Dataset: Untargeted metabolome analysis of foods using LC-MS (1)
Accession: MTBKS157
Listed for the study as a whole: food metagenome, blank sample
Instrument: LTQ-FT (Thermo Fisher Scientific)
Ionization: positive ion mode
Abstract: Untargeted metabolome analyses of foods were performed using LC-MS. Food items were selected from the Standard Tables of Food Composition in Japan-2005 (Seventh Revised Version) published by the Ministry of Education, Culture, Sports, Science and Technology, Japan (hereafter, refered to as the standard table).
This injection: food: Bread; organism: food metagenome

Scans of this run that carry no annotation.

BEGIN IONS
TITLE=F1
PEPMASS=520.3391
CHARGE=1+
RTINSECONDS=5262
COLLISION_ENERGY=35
184.014 12
503.434 100
504.536 20
END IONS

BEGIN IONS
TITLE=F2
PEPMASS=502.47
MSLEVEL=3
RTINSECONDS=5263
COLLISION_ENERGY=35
443.241 100
END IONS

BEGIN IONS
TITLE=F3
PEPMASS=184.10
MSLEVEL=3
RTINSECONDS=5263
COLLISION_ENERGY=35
86.011 100
124.937 47
166.319 4
END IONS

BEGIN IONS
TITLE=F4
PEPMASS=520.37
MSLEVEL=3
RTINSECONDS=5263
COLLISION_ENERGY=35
184.113 20
502.491 100
END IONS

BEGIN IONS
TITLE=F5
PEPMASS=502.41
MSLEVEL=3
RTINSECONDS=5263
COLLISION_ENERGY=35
245.196 5
443.273 100
END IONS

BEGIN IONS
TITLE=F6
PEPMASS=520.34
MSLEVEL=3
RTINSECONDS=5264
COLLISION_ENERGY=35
184.046 19
502.406 100
END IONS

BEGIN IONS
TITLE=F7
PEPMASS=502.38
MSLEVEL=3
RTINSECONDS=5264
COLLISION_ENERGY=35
163.030 5
443.311 100
444.336 8
END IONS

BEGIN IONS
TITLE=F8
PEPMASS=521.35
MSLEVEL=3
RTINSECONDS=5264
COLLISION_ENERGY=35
183.997 10
502.484 9
503.481 100
END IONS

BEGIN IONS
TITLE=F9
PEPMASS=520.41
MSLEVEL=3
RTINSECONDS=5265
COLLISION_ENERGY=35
184.031 15
502.395 100
END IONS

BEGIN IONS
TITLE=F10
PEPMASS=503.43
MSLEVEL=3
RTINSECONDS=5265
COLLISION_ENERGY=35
443.237 15
444.302 100
445.383 5
END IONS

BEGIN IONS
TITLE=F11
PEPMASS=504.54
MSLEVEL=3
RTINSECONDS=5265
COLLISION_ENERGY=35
163.017 5
443.766 6
444.515 37
445.412 100
END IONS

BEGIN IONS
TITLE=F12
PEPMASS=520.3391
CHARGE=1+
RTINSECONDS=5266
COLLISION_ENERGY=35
184.102 13
502.497 100
END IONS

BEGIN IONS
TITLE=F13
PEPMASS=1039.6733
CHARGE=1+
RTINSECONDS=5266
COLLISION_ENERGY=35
502.439 30
503.492 14
520.352 100
521.483 29
534.363 4
623.286 12
624.379 4
END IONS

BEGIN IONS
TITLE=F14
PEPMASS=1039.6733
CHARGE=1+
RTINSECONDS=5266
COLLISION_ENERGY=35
502.435 31
503.429 38
504.451 9
520.380 93
521.361 100
522.376 32
534.410 5
535.452 8
623.262 8
624.308 15
625.301 4
982.375 5
END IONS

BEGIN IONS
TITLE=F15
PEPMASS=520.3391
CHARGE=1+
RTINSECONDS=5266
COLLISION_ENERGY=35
184.033 20
185.065 6
186.026 4
503.482 48
504.442 100
END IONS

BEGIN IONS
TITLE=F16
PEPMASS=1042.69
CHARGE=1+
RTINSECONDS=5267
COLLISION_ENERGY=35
502.376 20
503.445 29
504.507 26
505.506 12
520.374 62
521.370 96
522.393 100
523.400 34
535.436 6
536.445 6
624.182 12
625.299 8
END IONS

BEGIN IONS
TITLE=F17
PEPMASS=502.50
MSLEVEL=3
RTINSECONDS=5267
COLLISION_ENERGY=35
443.371 100
END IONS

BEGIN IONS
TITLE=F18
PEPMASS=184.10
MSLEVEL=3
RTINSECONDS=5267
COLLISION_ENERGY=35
59.835 6
85.999 100
87.220 6
124.831 72
166.161 8
END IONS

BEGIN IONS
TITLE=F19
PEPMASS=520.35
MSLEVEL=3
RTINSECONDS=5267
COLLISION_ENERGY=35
184.068 17
502.385 100
END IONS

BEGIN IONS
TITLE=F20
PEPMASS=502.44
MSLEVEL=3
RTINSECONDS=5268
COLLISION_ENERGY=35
162.790 5
443.299 100
444.241 11
END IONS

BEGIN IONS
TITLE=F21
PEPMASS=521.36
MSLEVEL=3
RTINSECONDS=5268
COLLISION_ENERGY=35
184.098 13
184.926 4
503.458 100
END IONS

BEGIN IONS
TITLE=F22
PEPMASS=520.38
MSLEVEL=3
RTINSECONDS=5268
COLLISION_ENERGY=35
184.045 23
502.474 100
END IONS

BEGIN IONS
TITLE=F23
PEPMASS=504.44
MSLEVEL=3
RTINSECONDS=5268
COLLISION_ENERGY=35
308.925 5
444.483 18
445.306 100
END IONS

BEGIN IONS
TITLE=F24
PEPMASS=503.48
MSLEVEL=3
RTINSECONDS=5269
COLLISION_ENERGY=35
443.458 18
444.394 100
445.410 88
END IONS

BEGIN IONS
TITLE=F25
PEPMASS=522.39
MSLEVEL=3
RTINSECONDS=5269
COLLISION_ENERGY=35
183.993 26
185.057 6
440.414 8
502.666 8
504.519 100
END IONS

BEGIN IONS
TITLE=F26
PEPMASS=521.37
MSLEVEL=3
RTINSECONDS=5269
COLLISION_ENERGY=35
184.157 12
185.015 15
503.530 100
END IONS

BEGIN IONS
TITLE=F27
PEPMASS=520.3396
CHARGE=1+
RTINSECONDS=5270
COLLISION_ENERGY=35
183.995 16
502.393 100
END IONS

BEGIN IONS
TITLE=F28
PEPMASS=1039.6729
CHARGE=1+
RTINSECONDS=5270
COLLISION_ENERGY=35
502.373 26
503.454 35
504.478 6
520.394 86
521.371 100
522.375 18
534.429 5
535.548 8
623.379 8
624.343 14
END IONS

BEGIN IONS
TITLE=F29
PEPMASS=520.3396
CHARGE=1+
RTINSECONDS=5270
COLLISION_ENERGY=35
183.991 16
185.066 4
503.408 100
504.394 23
END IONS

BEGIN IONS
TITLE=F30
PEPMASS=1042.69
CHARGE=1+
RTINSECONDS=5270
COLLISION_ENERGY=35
502.420 27
503.410 33
504.421 28
505.476 8
520.349 59
521.386 100
522.356 80
523.452 22
535.408 7
536.446 6
623.491 6
624.391 10
625.385 14
982.564 5
END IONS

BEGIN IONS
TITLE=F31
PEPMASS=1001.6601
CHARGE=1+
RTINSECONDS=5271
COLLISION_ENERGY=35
464.214 16
464.823 8
482.365 100
496.327 13
502.430 22
520.383 89
534.450 4
585.329 6
623.297 6
942.645 10
END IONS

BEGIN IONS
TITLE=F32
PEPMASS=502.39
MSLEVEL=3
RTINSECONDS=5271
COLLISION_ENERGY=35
443.325 100
END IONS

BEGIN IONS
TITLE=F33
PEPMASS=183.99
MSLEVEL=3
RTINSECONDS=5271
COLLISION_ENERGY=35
59.819 5
70.907 5
86.118 100
124.760 26
END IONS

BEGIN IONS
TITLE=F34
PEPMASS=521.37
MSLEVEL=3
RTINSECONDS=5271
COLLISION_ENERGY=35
184.018 17
503.399 100
END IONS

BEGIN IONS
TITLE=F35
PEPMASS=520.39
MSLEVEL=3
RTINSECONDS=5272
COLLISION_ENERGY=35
184.095 29
502.518 100
END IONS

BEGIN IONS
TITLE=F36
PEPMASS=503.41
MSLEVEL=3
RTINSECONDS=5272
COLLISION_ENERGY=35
443.500 23
444.398 100
445.377 7
END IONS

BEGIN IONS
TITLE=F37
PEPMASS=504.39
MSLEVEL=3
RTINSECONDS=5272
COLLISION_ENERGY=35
443.723 8
444.500 37
445.431 100
END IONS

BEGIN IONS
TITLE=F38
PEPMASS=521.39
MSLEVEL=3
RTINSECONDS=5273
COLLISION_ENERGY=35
183.996 31
185.288 8
503.471 100
END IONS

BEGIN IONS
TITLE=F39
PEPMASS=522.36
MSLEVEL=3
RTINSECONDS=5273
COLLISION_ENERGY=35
184.002 6
185.177 5
502.787 5
504.392 100
END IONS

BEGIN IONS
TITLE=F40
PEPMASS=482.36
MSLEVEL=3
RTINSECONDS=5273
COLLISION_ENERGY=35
184.063 22
464.483 100
END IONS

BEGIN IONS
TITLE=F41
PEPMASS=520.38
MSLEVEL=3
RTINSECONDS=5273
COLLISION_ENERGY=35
183.931 26
290.981 15
502.396 100
END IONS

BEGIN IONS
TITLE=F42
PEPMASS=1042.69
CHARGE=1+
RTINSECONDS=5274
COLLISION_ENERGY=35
502.320 21
503.448 35
504.463 31
505.396 11
520.413 61
521.405 80
522.411 100
523.473 37
535.535 8
536.487 10
624.286 9
625.340 14
626.372 6
END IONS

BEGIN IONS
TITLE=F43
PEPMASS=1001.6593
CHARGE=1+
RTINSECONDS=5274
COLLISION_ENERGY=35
464.404 35
482.329 70
502.553 23
520.405 100
534.284 6
585.372 10
623.457 4
END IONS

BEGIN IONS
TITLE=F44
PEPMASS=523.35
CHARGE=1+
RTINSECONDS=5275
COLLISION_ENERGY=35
183.973 18
185.038 9
185.998 10
503.525 13
504.465 88
505.366 100
END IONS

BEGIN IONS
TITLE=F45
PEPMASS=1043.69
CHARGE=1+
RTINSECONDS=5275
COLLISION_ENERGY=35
502.427 10
503.561 53
504.412 33
505.452 28
506.595 12
520.530 31
521.356 57
522.470 98
523.544 100
524.548 36
537.378 6
624.753 7
625.405 6
626.358 16
627.243 15
984.666 6
END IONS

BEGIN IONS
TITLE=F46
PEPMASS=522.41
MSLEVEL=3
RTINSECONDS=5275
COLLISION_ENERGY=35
184.038 11
185.169 10
504.423 100
END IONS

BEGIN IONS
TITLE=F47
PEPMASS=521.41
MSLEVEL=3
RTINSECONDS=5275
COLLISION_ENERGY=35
184.159 10
184.963 5
232.920 7
503.465 100
END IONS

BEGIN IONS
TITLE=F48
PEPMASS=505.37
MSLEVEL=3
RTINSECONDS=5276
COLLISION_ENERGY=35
245.456 5
445.335 26
446.372 100
END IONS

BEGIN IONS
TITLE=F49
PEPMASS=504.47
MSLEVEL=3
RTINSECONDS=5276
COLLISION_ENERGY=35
444.581 32
445.323 100
446.375 20
END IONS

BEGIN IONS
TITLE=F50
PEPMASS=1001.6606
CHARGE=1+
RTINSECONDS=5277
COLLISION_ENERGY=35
464.747 49
467.138 8
482.537 52
520.337 100
524.374 22
534.287 9
585.604 92
942.693 41
END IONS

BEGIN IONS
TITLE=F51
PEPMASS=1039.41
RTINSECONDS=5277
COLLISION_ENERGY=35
502.386 32
520.340 100
534.414 10
623.368 11
END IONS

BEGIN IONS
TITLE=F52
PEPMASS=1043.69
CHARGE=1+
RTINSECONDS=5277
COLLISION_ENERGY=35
502.285 15
503.563 31
504.504 28
505.382 27
506.475 7
520.316 34
521.417 85
522.384 100
523.478 71
524.482 25
535.552 9
536.473 8
537.445 6
625.349 13
626.359 11
627.321 5
984.641 5
END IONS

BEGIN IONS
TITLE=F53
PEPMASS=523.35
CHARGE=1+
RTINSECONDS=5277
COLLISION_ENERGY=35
184.047 10
185.053 6
186.067 5
503.503 11
504.616 35
505.525 100
END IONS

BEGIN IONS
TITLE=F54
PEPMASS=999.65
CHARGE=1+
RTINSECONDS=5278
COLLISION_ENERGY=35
481.570 20
717.332 100
END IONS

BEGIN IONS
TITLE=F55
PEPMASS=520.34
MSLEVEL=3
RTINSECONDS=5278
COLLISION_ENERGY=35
184.056 21
502.396 100
END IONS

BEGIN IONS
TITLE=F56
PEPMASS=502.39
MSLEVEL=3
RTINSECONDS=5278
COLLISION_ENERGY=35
162.838 7
443.366 100
END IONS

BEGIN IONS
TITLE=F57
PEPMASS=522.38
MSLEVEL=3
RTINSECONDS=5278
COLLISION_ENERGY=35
504.275 100
END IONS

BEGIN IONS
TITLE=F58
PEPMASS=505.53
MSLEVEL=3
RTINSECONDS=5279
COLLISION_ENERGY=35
445.314 25
446.359 100
END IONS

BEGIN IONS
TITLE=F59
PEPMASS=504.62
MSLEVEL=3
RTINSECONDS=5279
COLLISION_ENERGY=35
416.025 4
444.659 10
445.510 100
446.308 70
END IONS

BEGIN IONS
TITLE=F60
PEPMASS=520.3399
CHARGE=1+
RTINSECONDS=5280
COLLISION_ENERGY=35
184.058 24
502.413 100
503.513 67
END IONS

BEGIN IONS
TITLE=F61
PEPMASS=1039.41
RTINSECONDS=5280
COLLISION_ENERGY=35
502.404 37
520.372 100
534.436 6
623.263 11
END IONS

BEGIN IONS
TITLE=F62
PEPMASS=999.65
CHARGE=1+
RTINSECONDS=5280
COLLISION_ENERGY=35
339.486 20
566.322 38
680.101 10
703.048 100
END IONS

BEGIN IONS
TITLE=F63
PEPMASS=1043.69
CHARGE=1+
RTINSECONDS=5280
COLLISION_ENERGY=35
502.532 19
503.683 19
504.455 29
505.452 19
506.353 5
520.326 23
521.436 100
522.380 99
523.382 61
524.440 31
535.553 5
536.618 9
624.441 8
625.376 7
626.303 7
706.214 5
1025.501 6
END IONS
